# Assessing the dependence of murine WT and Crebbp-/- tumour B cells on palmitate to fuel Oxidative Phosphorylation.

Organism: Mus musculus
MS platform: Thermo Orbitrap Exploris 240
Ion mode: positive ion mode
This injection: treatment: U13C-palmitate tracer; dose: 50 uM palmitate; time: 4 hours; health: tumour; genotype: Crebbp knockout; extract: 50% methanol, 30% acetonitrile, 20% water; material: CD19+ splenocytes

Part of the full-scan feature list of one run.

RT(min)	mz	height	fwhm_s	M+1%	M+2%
3.64	171.113	3.7e6	47	-	-
3.66	166.086	8.7e6	9	1	1
3.66	239.106	2.6e6	9	-	-
3.67	100.076	5.3e6	5	-	-
3.73	175.123	1.3e6	8	-	-
3.75	104.071	3.8e6	5	-	-
3.81	100.076	4.9e6	4	-	-
3.89	104.071	4.0e6	12	-	-
3.89	175.123	1.3e6	15	-	-
3.94	85.076	2.1e6	5	-	-
3.94	103.087	1.2e6	4	-	-
3.94	98.071	1.2e6	4	-	-
3.95	137.046	3.1e6	11	6	-
4.04	204.123	7.3e6	30	-	-
4.04	118.086	1.9e6	11	-	-
4.04	85.076	1.8e6	3	-	-
4.06	239.106	1.8e7	16	10	5
4.06	100.076	5.3e6	6	-	-
4.06	450.194	3.2e6	16	15	8
4.06	261.088	1.6e6	18	-	-
4.06	175.123	1.4e6	14	-	-
4.06	342.169	1.3e6	16	14	4
4.09	132.102	3.4e6	6	8	-
4.14	118.086	4.1e6	7	4	-
4.14	103.087	1.4e6	4	-	-
4.17	104.071	3.8e6	20	-	-
4.20	204.123	1.2e7	9	-	-
4.20	100.076	5.2e6	8	-	-
4.22	118.086	6.8e6	6	-	-
4.23	132.102	1.2e7	4	-	-
4.26	204.123	1.5e7	4	-	-
4.26	234.077	2.0e6	22	-	-
4.26	86.097	1.8e6	7	-	-
4.26	214.091	1.7e6	34	8	2
4.32	132.102	1.4e7	5	0	-
4.32	214.091	1.7e6	17	-	-
4.34	204.123	2.1e7	5	-	-
4.34	118.086	1.6e7	8	-	-
4.34	161.107	2.6e6	8	-	-
4.37	100.076	4.8e6	6	-	-
4.42	104.071	4.0e6	7	-	-
4.45	161.107	2.5e6	12	-	-
4.46	118.086	2.5e7	4	-	-
4.46	100.076	5.1e6	7	-	-
4.48	202.078	1.6e6	153	-	-
4.51	207.133	1.4e6	6	3	-
4.54	204.123	5.3e7	17	0	-
4.54	206.130	1.8e7	17	8	1
4.54	205.126	5.5e6	17	-	-
4.54	104.071	4.2e6	7	-	-
4.56	118.086	4.1e7	7	-	-
4.57	234.077	2.1e6	38	-	-
4.59	161.107	2.6e6	5	-	-
4.60	118.086	5.5e7	5	0	-
4.60	214.091	1.6e6	4	8	-
4.62	100.076	5.3e6	14	-	-
4.62	175.123	1.4e6	24	-	-
4.65	118.086	7.8e7	5	0	-
4.67	86.097	2.4e6	9	6	-
4.70	132.102	1.4e7	11	-	-
4.70	100.076	5.0e6	4	-	-
4.70	161.107	2.5e6	7	-	-
4.71	118.086	7.9e7	5	5	-
4.71	86.097	2.6e6	8	6	-
4.73	175.123	1.3e6	18	-	-
4.79	104.071	3.7e6	4	-	-
4.79	161.107	2.5e6	4	-	-
4.82	118.086	2.6e7	4	-	-
4.86	100.076	5.2e6	10	-	-
4.87	104.071	4.2e6	7	-	-
4.87	161.107	2.4e6	9	-	-
4.90	214.091	1.7e6	18	-	-
4.93	150.058	6.1e6	13	5	5
5.01	214.091	1.7e6	11	-	-
5.03	100.076	5.1e6	26	-	-
5.03	248.149	3.8e6	17	12	23
5.03	252.163	2.7e6	16	8	1
5.04	171.113	4.3e6	15	-	-
5.04	175.123	1.2e6	14	-	-
5.09	205.097	1.8e6	5	-	-
5.18	214.091	1.7e6	7	-	-
5.20	205.097	3.9e6	8	11	-
5.20	188.071	3.0e6	12	13	-
5.22	234.077	2.6e6	19	-	-
5.22	112.087	1.2e6	25	-	-
5.23	171.113	5.1e6	29	-	-
5.25	104.071	5.0e6	7	-	-
5.25	214.091	1.9e6	8	-	-
5.34	112.087	1.3e6	10	-	-
5.39	234.077	2.5e6	10	-	-
5.42	244.093	1.6e6	12	15	4
5.45	100.076	5.0e6	18	-	-
5.46	104.071	6.1e6	5	-	-
5.48	423.183	1.7e6	200	-	-
5.50	85.076	1.2e6	6	-	-
5.56	104.071	7.7e6	22	4	-
5.56	112.087	2.0e6	26	6	-
5.56	194.118	1.3e6	66	-	-
5.59	126.137	7.8e6	7	8	-
5.60	80.131	1.8e6	4	-	-
5.67	126.137	1.8e7	4	-	-
5.70	80.131	5.6e6	6	-	-
5.70	194.085	2.2e6	10	-	-
5.71	116.071	2.4e6	5	-	-
5.73	126.137	4.7e7	7	4	-
5.75	118.086	4.3e6	15	6	-
5.76	194.085	2.5e6	4	8	5
5.78	116.071	9.1e6	4	-	-
5.78	171.113	5.9e6	57	9	-
5.78	214.091	3.5e6	39	8	-
5.78	234.077	3.0e6	49	-	-
5.78	125.130	1.4e6	7	7	12
5.78	212.099	1.3e6	8	16	43
5.81	126.137	4.9e7	9	6	1
5.81	80.131	9.2e6	7	4	-
5.81	194.085	2.4e6	8	8	-
5.84	116.071	2.1e7	6	-	-
5.84	100.076	4.6e6	8	-	-
5.87	112.087	1.3e6	10	-	-
5.89	104.071	4.2e6	10	-	-
5.92	117.074	5.7e6	7	-	-
5.96	120.084	2.0e6	3	-	-
5.99	70.065	3.2e6	6	-	-
6.01	116.071	1.4e8	6	-	-
6.01	118.077	1.0e7	6	-	-
6.01	120.084	3.6e6	7	-	-
6.01	119.081	3.6e6	7	-	-
6.04	100.076	5.2e6	12	-	-
6.04	116.068	1.2e6	8	-	-
6.06	119.081	5.0e6	5	-	-
6.06	70.065	4.9e6	4	8	8
6.06	202.078	1.7e6	76	-	-
6.07	116.071	2.0e8	6	7	7
6.07	327.159	6.6e6	20	15	5
6.07	120.084	4.3e6	6	-	-
6.09	119.081	5.2e6	6	-	-
6.10	202.078	1.9e6	30	-	-
6.10	121.087	1.7e6	10	-	-
6.12	116.071	1.8e8	5	7	7
6.15	120.084	2.9e6	3	-	-
6.16	119.081	3.6e6	5	-	-
6.18	116.071	1.0e8	6	-	-
6.18	70.065	2.2e6	5	-	-
6.18	214.091	2.2e6	11	-	-
6.21	112.087	1.2e6	12	-	-
6.26	234.077	2.6e6	8	-	-
6.27	100.076	4.7e6	10	-	-
6.33	214.091	4.7e6	13	-	-
6.33	104.071	2.5e6	6	-	-
6.33	194.118	2.2e6	18	-	-
6.33	194.085	1.8e6	10	-	-
6.33	118.086	1.5e6	16	-	-
6.40	182.081	5.0e6	12	10	1
6.40	122.081	3.3e6	5	4	-
6.41	162.112	4.6e7	11	-	-
6.44	100.076	5.0e6	13	-	-
6.44	122.081	3.4e6	6	4	-
6.46	161.107	1.4e6	91	-	-
6.47	194.118	1.6e6	8	-	-
6.55	162.112	1.1e8	8	8	1
6.55	177.044	1.5e6	6	-	-
6.60	179.041	2.0e6	10	-	-
6.61	160.133	1.7e7	10	10	-
6.63	146.118	1.5e6	8	8	-
6.66	202.078	1.7e6	51	-	-
6.69	713.067	1.5e7	16	7	80
6.69	711.070	1.2e7	16	8	-
6.69	717.061	6.8e6	16	6	42
6.69	709.073	6.1e6	16	8	-
6.69	338.050	3.2e6	16	-	-
6.69	340.047	2.6e6	16	-	-
6.69	179.041	2.3e6	6	-	-
6.69	177.044	2.2e6	10	-	-
6.69	285.047	1.7e6	14	-	-
6.69	707.076	1.6e6	15	8	-
6.70	336.053	1.5e6	17	-	-
6.78	100.076	4.6e6	6	-	-
6.81	104.071	3.4e6	6	-	-
6.83	162.113	1.3e6	7	-	-
6.84	102.128	1.3e6	12	7	-
6.86	100.076	4.8e6	6	-	-
6.86	214.091	3.0e6	22	-	-
6.86	194.085	1.3e6	17	-	-
6.87	212.099	1.2e6	4	-	-
6.92	234.077	3.3e6	11	-	-
6.93	194.118	1.9e6	21	-	-
6.97	104.071	6.9e6	4	-	-
7.00	214.091	2.9e6	6	-	-
7.01	112.087	1.3e6	8	-	-
7.03	104.071	7.8e6	8	-	-
7.04	234.077	4.2e6	7	-	-
7.11	100.076	4.9e6	4	-	-
7.14	104.071	7.3e6	9	-	-
7.14	194.118	2.0e6	7	12	-
7.15	315.159	1.3e6	33	-	-
7.17	120.066	9.5e6	3	6	1
7.17	214.091	3.6e6	7	-	-
7.17	148.124	2.4e6	8	5	-
7.17	423.183	1.8e6	33	15	10
7.17	194.085	1.5e6	9	-	-
